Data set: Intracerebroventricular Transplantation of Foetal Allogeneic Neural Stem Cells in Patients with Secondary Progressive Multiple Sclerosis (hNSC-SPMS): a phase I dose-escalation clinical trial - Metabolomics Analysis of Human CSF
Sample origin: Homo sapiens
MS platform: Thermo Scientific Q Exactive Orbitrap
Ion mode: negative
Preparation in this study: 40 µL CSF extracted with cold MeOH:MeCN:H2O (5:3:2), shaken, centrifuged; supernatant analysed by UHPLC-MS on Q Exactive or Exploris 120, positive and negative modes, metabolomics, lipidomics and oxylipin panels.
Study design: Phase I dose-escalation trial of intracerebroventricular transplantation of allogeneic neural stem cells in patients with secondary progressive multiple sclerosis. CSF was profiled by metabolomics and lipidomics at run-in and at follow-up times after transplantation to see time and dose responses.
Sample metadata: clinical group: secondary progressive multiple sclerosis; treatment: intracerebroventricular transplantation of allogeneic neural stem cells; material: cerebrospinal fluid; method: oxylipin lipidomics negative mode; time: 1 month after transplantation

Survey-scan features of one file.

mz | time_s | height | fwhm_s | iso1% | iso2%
110.9246 | 40 | 2.9e5 | 5 | - | -
625.5614 | 40 | 2.9e5 | 5 | - | -
194.9723 | 40 | 2.8e5 | 5 | - | -
628.5360 | 40 | 2.6e5 | 7 | - | -
275.0539 | 40 | 2.6e5 | 8 | - | -
632.5284 | 40 | 2.6e5 | 4 | - | -
681.5242 | 40 | 2.2e5 | 3 | - | -
644.5532 | 40 | 2.2e5 | 5 | - | -
185.9806 | 40 | 2.0e5 | 7 | - | -
614.7219 | 40 | 2.0e5 | 7 | - | -
296.8007 | 40 | 1.6e5 | 5 | - | -
653.5422 | 41 | 3.0e5 | 5 | - | -
672.5145 | 41 | 2.9e5 | 4 | - | -
246.8061 | 41 | 2.8e5 | 4 | - | -
624.5833 | 41 | 2.8e5 | 5 | - | -
657.5130 | 41 | 2.6e5 | 4 | - | -
672.6803 | 41 | 2.5e5 | 6 | - | -
634.5685 | 41 | 2.4e5 | 5 | - | -
112.9217 | 41 | 2.3e5 | 5 | - | -
530.6315 | 41 | 2.3e5 | 5 | - | -
651.5463 | 41 | 2.2e5 | 4 | - | -
690.4850 | 41 | 2.1e5 | 4 | - | -
134.8823 | 41 | 2.1e5 | 5 | - | -
410.7207 | 41 | 2.0e5 | 4 | - | -
316.7909 | 41 | 2.0e5 | 4 | - | -
645.5322 | 41 | 1.9e5 | 5 | - | -
748.4909 | 41 | 1.9e5 | 5 | - | -
752.4373 | 41 | 1.6e5 | 6 | - | -
110.8975 | 41 | 1.6e5 | 3 | - | -
147.0287 | 41 | 1.6e5 | 11 | - | -
685.4928 | 41 | 1.4e5 | 4 | - | -
656.5592 | 41 | 1.2e5 | 3 | - | -
294.8147 | 41 | 1.2e5 | 1 | - | -
224.8187 | 41 | 1.2e5 | 3 | - | -
744.4975 | 41 | 2.9e5 | 4 | - | -
256.8351 | 41 | 2.7e5 | 5 | - | -
219.0448 | 41 | 2.5e5 | 7 | - | -
464.6417 | 41 | 2.4e5 | 4 | - | -
656.5146 | 41 | 2.4e5 | 4 | - | -
404.6863 | 41 | 2.3e5 | 4 | - | -
472.6731 | 41 | 2.2e5 | 5 | - | -
593.5863 | 41 | 2.2e5 | 4 | - | -
340.7365 | 41 | 2.0e5 | 4 | - | -
248.8034 | 41 | 2.0e5 | 4 | - | -
674.5997 | 41 | 1.9e5 | 6 | - | -
630.5319 | 41 | 1.9e5 | 3 | - | -
698.4733 | 41 | 1.8e5 | 3 | - | -
346.7275 | 41 | 1.7e5 | 3 | - | -
423.0738 | 41 | 1.7e5 | 8 | - | -
597.5576 | 41 | 1.6e5 | 6 | - | -
392.7065 | 41 | 1.6e5 | 5 | - | -
244.8091 | 41 | 1.6e5 | 4 | - | -
653.5187 | 41 | 1.4e5 | 2 | - | -
745.4489 | 41 | 1.2e5 | 2 | - | -
642.5559 | 41 | 1.2e5 | 2 | - | -
526.6372 | 41 | 3.1e5 | 4 | - | -
646.1312 | 41 | 2.9e5 | 10 | - | -
638.5178 | 41 | 2.6e5 | 5 | - | -
706.4845 | 41 | 2.5e5 | 6 | - | -
582.5562 | 41 | 2.5e5 | 4 | - | -
154.0611 | 41 | 2.4e5 | 14 | - | -
707.4849 | 41 | 2.4e5 | 6 | - | -
686.4927 | 41 | 2.3e5 | 4 | - | -
587.5735 | 41 | 2.2e5 | 5 | - | -
622.5654 | 41 | 2.2e5 | 4 | - | -
199.0371 | 41 | 2.2e5 | 7 | - | -
593.5644 | 41 | 2.2e5 | 5 | - | -
658.5116 | 41 | 2.1e5 | 4 | - | -
730.5630 | 41 | 2.1e5 | 4 | - | -
741.4804 | 41 | 2.0e5 | 4 | - | -
732.5589 | 41 | 1.9e5 | 4 | - | -
728.6427 | 41 | 1.9e5 | 9 | - | -
398.6945 | 41 | 1.7e5 | 3 | - | -
739.4843 | 41 | 1.6e5 | 2 | - | -
730.6391 | 41 | 1.5e5 | 7 | - | -
400.7379 | 41 | 1.5e5 | 5 | - | -
312.7969 | 41 | 1.5e5 | 4 | - | -
571.6199 | 41 | 1.4e5 | 3 | - | -
258.8323 | 41 | 1.4e5 | 4 | - | -
743.4506 | 41 | 1.3e5 | 2 | - | -
334.7478 | 41 | 1.3e5 | 2 | - | -
610.6523 | 41 | 1.2e5 | 3 | - | -
608.7304 | 41 | 1.2e5 | 4 | - | -
238.9990 | 41 | 1.2e5 | 2 | - | -
612.6491 | 42 | 2.9e5 | 5 | - | -
514.6130 | 42 | 2.8e5 | 4 | - | -
186.9406 | 42 | 2.7e5 | 5 | - | -
708.4815 | 42 | 2.3e5 | 6 | - | -
629.5321 | 42 | 2.1e5 | 5 | - | -
108.9005 | 42 | 2.1e5 | 4 | - | -
590.5888 | 42 | 1.9e5 | 4 | - | -
624.7367 | 42 | 1.9e5 | 5 | - | -
262.9760 | 42 | 1.9e5 | 8 | - | -
598.5566 | 42 | 1.8e5 | 4 | - | -
599.5547 | 42 | 1.8e5 | 5 | - | -
226.8156 | 42 | 1.7e5 | 4 | - | -
552.6933 | 42 | 1.5e5 | 4 | - | -
524.5976 | 42 | 1.4e5 | 3 | - | -
654.5178 | 42 | 1.3e5 | 4 | - | -
144.9537 | 42 | 2.6e5 | 4 | - | -
763.4464 | 42 | 2.5e5 | 4 | - | -
144.9661 | 42 | 2.4e5 | 4 | - | -
705.4882 | 42 | 2.3e5 | 5 | - | -
304.7650 | 42 | 2.2e5 | 4 | - | -
187.0370 | 42 | 2.2e5 | 5 | - | -
306.7623 | 42 | 2.1e5 | 5 | - | -
510.6224 | 42 | 2.0e5 | 4 | - | -
219.0333 | 42 | 1.9e5 | 7 | - | -
655.5160 | 42 | 1.9e5 | 6 | - | -
659.5099 | 42 | 1.5e5 | 4 | - | -
187.9902 | 42 | 1.4e5 | 4 | - | -
325.0652 | 42 | 1.2e5 | 3 | - | -
237.0017 | 42 | 2.8e5 | 4 | - | -
742.4518 | 42 | 2.7e5 | 4 | - | -
436.7757 | 42 | 2.6e5 | 5 | - | -
111.0074 | 42 | 2.6e5 | 10 | - | -
616.6429 | 42 | 2.6e5 | 6 | - | -
501.0866 | 42 | 2.4e5 | 9 | - | -
494.7345 | 42 | 2.1e5 | 5 | - | -
508.7572 | 42 | 1.9e5 | 6 | - | -
149.0444 | 42 | 1.5e5 | 9 | - | -
392.8404 | 42 | 1.5e5 | 5 | - | -
682.6332 | 42 | 1.4e5 | 2 | - | -
504.7633 | 42 | 1.4e5 | 5 | - | -
774.4269 | 42 | 1.4e5 | 5 | - | -
162.9947 | 42 | 1.4e5 | 2 | - | -
368.8610 | 42 | 1.3e5 | 3 | - | -
733.4692 | 42 | 1.2e5 | 5 | - | -
382.1001 | 42 | 1.2e5 | 2 | - | -
596.5586 | 42 | 1.2e5 | 5 | - | -
267.0734 | 42 | 1.2e5 | 3 | - | -
248.9780 | 42 | 1.1e5 | 5 | - | -
285.0728 | 43 | 2.4e5 | 3 | - | -
672.6044 | 43 | 2.3e5 | 6 | - | -
624.6750 | 43 | 2.2e5 | 6 | - | -
744.4494 | 43 | 2.1e5 | 3 | - | -
247.0436 | 43 | 2.0e5 | 2 | - | -
303.0832 | 43 | 1.9e5 | 4 | - | -
257.0753 | 43 | 1.6e5 | 3 | - | -
132.0554 | 43 | 1.5e5 | 4 | - | -
115.0387 | 43 | 1.5e5 | 5 | - | -
559.5928 | 43 | 1.5e5 | 6 | - | -
277.0736 | 43 | 1.4e5 | 1 | - | -
283.1034 | 43 | 1.8e5 | 3 | - | -
241.0117 | 43 | 1.8e5 | 6 | - | -
688.4889 | 43 | 1.3e5 | 5 | - | -
450.7994 | 43 | 1.2e5 | 2 | - | -
334.8824 | 43 | 1.2e5 | 3 | - | -
176.0087 | 43 | 1.1e5 | 2 | - | -
120.0554 | 43 | 2.6e5 | 4 | - | -
528.7246 | 43 | 1.8e5 | 3 | - | -
356.8459 | 43 | 1.5e5 | 2 | - | -
646.6390 | 43 | 1.5e5 | 1 | - | -
124.0503 | 43 | 1.4e5 | 7 | - | -
592.6743 | 43 | 1.3e5 | 2 | - | -
395.0959 | 43 | 1.1e5 | 5 | - | -
340.9164 | 43 | 1.1e5 | 1 | - | -
131.0335 | 44 | 1.9e5 | 4 | - | -
298.8873 | 44 | 1.5e5 | 2 | - | -
354.8490 | 44 | 1.5e5 | 2 | - | -
412.8075 | 44 | 1.3e5 | 1 | - | -
292.8179 | 44 | 1.2e5 | 8 | - | -
294.8148 | 44 | 1.1e5 | 8 | - | -
207.0503 | 44 | 1.4e5 | 6 | - | -
118.0496 | 44 | 9.9e4 | 3 | - | -
279.0388 | 44 | 1.9e5 | 7 | - | -
236.8560 | 44 | 1.7e5 | 4 | - | -
148.0505 | 44 | 1.4e5 | 3 | - | -
115.9194 | 44 | 1.3e5 | 3 | - | -
100.9322 | 44 | 1.2e5 | 3 | - | -
134.0347 | 44 | 1.2e5 | 4 | - | -
122.0346 | 44 | 9.6e4 | 4 | - | -
121.0394 | 44 | 9.1e4 | 4 | - | -
784.6042 | 44 | 7.9e4 | 3 | - | -
136.0504 | 45 | 1.3e5 | 4 | - | -
739.4584 | 45 | 1.2e5 | 2 | - | -
196.0721 | 45 | 8.2e4 | 2 | - | -
242.9786 | 45 | 6.9e4 | 3 | - | -
215.3605 | 45 | 2.1e5 | 4 | - | -
561.5893 | 45 | 1.8e5 | 7 | - | -
791.4649 | 45 | 1.5e5 | 3 | - | -
166.8337 | 45 | 1.3e5 | 4 | - | -
685.4938 | 45 | 1.3e5 | 1 | - | -
199.0185 | 45 | 1.2e5 | 6 | - | -
787.4702 | 45 | 1.2e5 | 4 | - | -
248.8033 | 45 | 1.1e5 | 4 | - | -
750.4411 | 45 | 1.0e5 | 3 | - | -
156.8943 | 45 | 8.7e4 | 2 | - | -
133.8858 | 45 | 8.0e4 | 4 | - | -
180.0657 | 45 | 7.3e4 | 6 | - | -
789.4677 | 45 | 1.4e5 | 5 | - | -
472.6545 | 45 | 6.9e4 | 1 | - | -
600.5523 | 45 | 6.1e4 | 2 | - | -
255.8219 | 46 | 2.9e5 | 1 | - | -
257.8189 | 46 | 2.7e5 | 1 | - | -
272.9914 | 46 | 2.2e5 | 9 | - | -
168.8351 | 46 | 1.4e5 | 3 | - | -
267.9443 | 46 | 1.3e5 | 2 | - | -
307.9150 | 46 | 8.1e4 | 2 | - | -
748.4441 | 46 | 7.1e4 | 2 | - | -
281.0360 | 46 | 7.1e4 | 3 | - | -
163.0237 | 46 | 5.7e4 | 5 | - | -
243.0089 | 46 | 5.3e4 | 3 | - | -
195.0503 | 46 | 2.3e5 | 12 | - | -
170.8322 | 46 | 1.9e5 | 4 | - | -
564.7810 | 46 | 1.3e5 | 4 | - | -
566.7781 | 46 | 1.0e5 | 3 | - | -
227.9992 | 46 | 7.3e4 | 3 | - | -
468.6904 | 46 | 5.2e4 | 4 | - | -
274.9883 | 46 | 1.6e5 | 8 | - | -
232.9880 | 46 | 8.8e4 | 6 | - | -
180.8587 | 46 | 7.9e4 | 5 | - | -
568.7754 | 46 | 7.5e4 | 2 | - | -
252.9511 | 46 | 6.4e4 | 4 | - | -
212.0201 | 46 | 6.2e4 | 4 | - | -
176.0272 | 46 | 5.9e4 | 3 | - | -
154.8677 | 47 | 3.1e5 | 2 | - | -
157.8616 | 47 | 3.0e5 | 3 | - | -
156.8647 | 47 | 1.8e5 | 2 | - | -
132.8989 | 47 | 1.7e5 | 3 | - | -
137.8906 | 47 | 1.5e5 | 3 | - | -
151.8730 | 47 | 1.4e5 | 2 | - | -
259.0224 | 47 | 6.3e4 | 5 | - | -
438.6563 | 47 | 5.1e4 | 3 | - | -
554.5733 | 47 | 5.0e4 | 4 | - | -
556.5711 | 47 | 4.7e4 | 3 | - | -
362.7235 | 47 | 4.1e4 | 3 | - | -
159.8441 | 47 | 4.0e4 | 3 | - | -
197.5151 | 47 | 2.6e5 | 2 | - | -
173.8417 | 47 | 2.2e5 | 3 | - | -
175.8387 | 47 | 2.0e5 | 3 | - | -
264.7809 | 47 | 1.3e5 | 5 | - | -
260.7868 | 47 | 1.2e5 | 5 | - | -
244.8091 | 47 | 8.2e4 | 4 | - | -
178.8578 | 47 | 8.0e4 | 4 | - | -
322.7395 | 47 | 8.0e4 | 4 | - | -
583.6668 | 47 | 7.9e4 | 3 | - | -
465.7523 | 47 | 7.4e4 | 4 | - | -
178.8328 | 47 | 7.3e4 | 3 | - | -
146.0447 | 47 | 7.0e4 | 5 | - | -
585.6638 | 47 | 6.5e4 | 4 | - | -
226.8158 | 47 | 6.0e4 | 5 | - | -
644.6882 | 47 | 5.8e4 | 3 | - | -
177.8590 | 47 | 5.8e4 | 5 | - | -
496.6151 | 47 | 5.0e4 | 3 | - | -
453.7838 | 47 | 4.7e4 | 5 | - | -
614.5296 | 47 | 4.7e4 | 2 | - | -
612.5326 | 47 | 4.6e4 | 3 | - | -
308.0987 | 47 | 2.8e5 | 6 | - | -
117.9273 | 47 | 2.2e5 | 6 | - | -
262.7839 | 47 | 2.1e5 | 5 | - | -
195.5226 | 47 | 2.0e5 | 2 | - | -
250.9542 | 47 | 1.5e5 | 6 | - | -
199.5076 | 47 | 1.2e5 | 2 | - | -
170.8468 | 47 | 1.1e5 | 3 | - | -
527.7050 | 47 | 8.9e4 | 4 | - | -
523.7110 | 47 | 8.3e4 | 4 | - | -
584.7322 | 47 | 7.7e4 | 4 | - | -
290.0881 | 47 | 7.4e4 | 5 | - | -
118.9256 | 47 | 6.7e4 | 4 | - | -
320.7424 | 47 | 6.6e4 | 4 | - | -
366.8641 | 47 | 6.4e4 | 5 | - | -
506.8230 | 47 | 5.8e4 | 2 | - | -
552.5764 | 47 | 5.5e4 | 2 | - | -
163.0549 | 47 | 5.2e4 | 2 | - | -
224.9792 | 47 | 5.1e4 | 2 | - | -
308.7593 | 47 | 4.8e4 | 3 | - | -
108.9005 | 47 | 4.8e4 | 4 | - | -
436.6593 | 47 | 4.7e4 | 3 | - | -
610.5351 | 47 | 4.0e4 | 2 | - | -
197.5197 | 48 | 2.7e5 | 4 | - | -
195.5271 | 48 | 2.2e5 | 4 | - | -
200.0989 | 48 | 2.0e5 | 3 | - | -
148.8627 | 48 | 1.3e5 | 5 | - | -
199.5122 | 48 | 1.3e5 | 3 | - | -
207.9226 | 48 | 5.5e4 | 12 | - | -
581.6697 | 48 | 5.2e4 | 3 | - | -
202.1002 | 48 | 4.4e4 | 2 | - | -
154.8974 | 48 | 4.1e4 | 5 | - | -
700.6495 | 48 | 4.0e4 | 2 | - | -
318.7454 | 48 | 3.8e4 | 3 | - | -
467.7495 | 48 | 9.4e4 | 4 | - | -
526.7735 | 48 | 9.0e4 | 4 | - | -
274.1044 | 48 | 8.0e4 | 5 | - | -
277.9125 | 48 | 7.1e4 | 9 | - | -
352.8978 | 48 | 6.6e4 | 4 | - | -
224.8186 | 48 | 5.1e4 | 4 | - | -
297.9184 | 48 | 5.0e4 | 4 | - | -
148.8902 | 48 | 3.3e4 | 3 | - | -
168.8567 | 48 | 2.9e4 | 3 | - | -
353.8582 | 48 | 1.3e5 | 5 | - | -
408.8592 | 48 | 9.1e4 | 5 | - | -
468.8149 | 48 | 8.8e4 | 4 | - | -
388.8743 | 48 | 7.8e4 | 5 | - | -
397.8220 | 48 | 5.8e4 | 5 | - | -
339.7129 | 48 | 5.7e4 | 4 | - | -
586.7294 | 48 | 5.5e4 | 3 | - | -
524.7767 | 48 | 5.4e4 | 4 | - | -
223.9174 | 48 | 4.9e4 | 4 | - | -
529.7018 | 48 | 4.8e4 | 4 | - | -
407.7938 | 48 | 4.7e4 | 3 | - | -
470.8119 | 48 | 4.0e4 | 3 | - | -
582.7354 | 48 | 3.7e4 | 3 | - | -
100.9322 | 48 | 3.2e4 | 2 | - | -
313.8891 | 48 | 2.9e4 | 3 | - | -
147.9371 | 49 | 1.0e5 | 5 | - | -
525.7082 | 49 | 1.0e5 | 5 | - | -
114.9327 | 49 | 8.1e4 | 6 | - | -
386.8775 | 49 | 7.8e4 | 4 | - | -
319.8784 | 49 | 7.4e4 | 5 | - | -
466.8178 | 49 | 6.5e4 | 4 | - | -
317.8557 | 49 | 5.7e4 | 6 | - | -
338.7149 | 49 | 5.5e4 | 4 | - | -
168.8488 | 49 | 5.3e4 | 3 | - | -
169.8334 | 49 | 4.9e4 | 4 | - | -
355.8552 | 49 | 4.9e4 | 4 | - | -
373.8172 | 49 | 4.2e4 | 5 | - | -
354.7704 | 49 | 4.0e4 | 3 | - | -
435.0448 | 49 | 3.8e4 | 3 | - | -
132.9219 | 49 | 3.3e4 | 2 | - | -
330.8011 | 49 | 3.3e4 | 3 | - | -
156.9244 | 49 | 3.2e4 | 13 | - | -
235.9178 | 49 | 2.6e5 | 10 | - | -
171.0055 | 49 | 1.9e5 | 5 | - | -
328.9189 | 49 | 1.7e5 | 4 | - | -
181.8381 | 49 | 1.1e5 | 6 | - | -
330.9158 | 49 | 1.1e5 | 4 | - | -
410.8562 | 49 | 1.1e5 | 4 | - | -
350.9008 | 49 | 9.4e4 | 5 | - | -
395.8249 | 49 | 8.4e4 | 5 | - | -
182.9063 | 49 | 8.0e4 | 5 | - | -
141.8669 | 49 | 5.9e4 | 6 | - | -
339.8633 | 49 | 5.6e4 | 3 | - | -
352.7831 | 49 | 5.1e4 | 3 | - | -
455.7809 | 49 | 5.1e4 | 5 | - | -
528.7704 | 49 | 5.1e4 | 4 | - | -
184.9033 | 49 | 4.6e4 | 4 | - | -
359.8485 | 49 | 4.3e4 | 4 | - | -
350.7858 | 49 | 3.9e4 | 4 | - | -
212.8861 | 49 | 3.9e4 | 4 | - | -
107.9057 | 49 | 3.8e4 | 3 | - | -
410.7425 | 49 | 3.4e4 | 2 | - | -
191.9277 | 49 | 3.2e4 | 2 | - | -
179.8410 | 49 | 3.1e5 | 6 | - | -
317.8814 | 49 | 3.0e5 | 6 | - | -
351.8612 | 49 | 1.5e5 | 5 | - | -
168.8313 | 49 | 1.0e5 | 6 | - | -
159.8776 | 49 | 9.5e4 | 5 | - | -
237.9150 | 49 | 9.4e4 | 11 | - | -
251.8634 | 49 | 6.3e4 | 3 | - | -
340.7116 | 49 | 5.7e4 | 5 | - | -
217.8654 | 49 | 5.6e4 | 4 | - | -
218.8523 | 49 | 4.7e4 | 1 | - | -
143.8640 | 49 | 4.0e4 | 3 | - | -
110.8976 | 49 | 3.6e4 | 4 | - | -
236.8656 | 49 | 3.5e4 | 7 | - | -
219.8627 | 49 | 3.0e4 | 3 | - | -
177.8438 | 50 | 3.1e5 | 6 | - | -
166.8350 | 50 | 1.7e5 | 6 | - | -
161.8488 | 50 | 1.3e5 | 4 | - | -
315.8587 | 50 | 9.7e4 | 6 | - | -
275.9574 | 50 | 7.1e4 | 8 | - | -
337.8666 | 50 | 6.0e4 | 4 | - | -
294.8243 | 50 | 5.7e4 | 5 | - | -
161.8747 | 50 | 5.4e4 | 4 | - | -
228.9644 | 50 | 4.7e4 | 4 | - | -
216.8552 | 50 | 4.5e4 | 2 | - | -
417.8070 | 50 | 2.9e4 | 2 | - | -
214.8835 | 50 | 2.6e4 | 2 | - | -
187.8906 | 50 | 2.5e4 | 2 | - | -
209.8333 | 50 | 1.3e5 | 4 | - | -
163.8457 | 50 | 1.2e5 | 4 | - | -
154.9176 | 50 | 8.7e4 | 7 | - | -
292.8274 | 50 | 6.5e4 | 4 | - | -
234.8686 | 50 | 5.9e4 | 9 | - | -
253.8605 | 50 | 5.1e4 | 3 | - | -
293.8765 | 50 | 3.9e4 | 4 | - | -
185.8936 | 50 | 3.2e4 | 3 | - | -
129.8660 | 50 | 1.2e5 | 6 | - | -
123.8766 | 50 | 6.6e4 | 7 | - | -
144.8717 | 50 | 2.2e4 | 2 | - | -
165.8429 | 51 | 5.7e4 | 3 | - | -
100.9979 | 51 | 5.3e4 | 3 | - | -
221.8421 | 51 | 5.2e4 | 7 | - | -
218.8737 | 51 | 2.7e4 | 3 | - | -
286.8616 | 51 | 2.5e4 | 2 | - | -
288.8588 | 51 | 2.3e4 | 2 | - | -
187.8730 | 51 | 2.8e4 | 2 | - | -
623.9549 | 51 | 2.3e4 | 2 | - | -
215.8681 | 51 | 4.2e4 | 2 | - | -
126.8797 | 51 | 4.0e4 | 2 | - | -
128.8768 | 51 | 3.6e4 | 3 | - | -
585.9812 | 51 | 3.1e4 | 2 | - | -
241.7931 | 51 | 2.9e4 | 3 | - | -
223.8310 | 51 | 2.2e4 | 2 | - | -
132.9663 | 52 | 8.0e4 | 7 | - | -
159.8592 | 52 | 6.0e4 | 5 | - | -
199.8730 | 52 | 5.0e4 | 2 | - | -
221.8341 | 52 | 3.4e4 | 2 | - | -
201.8699 | 52 | 3.3e4 | 2 | - | -
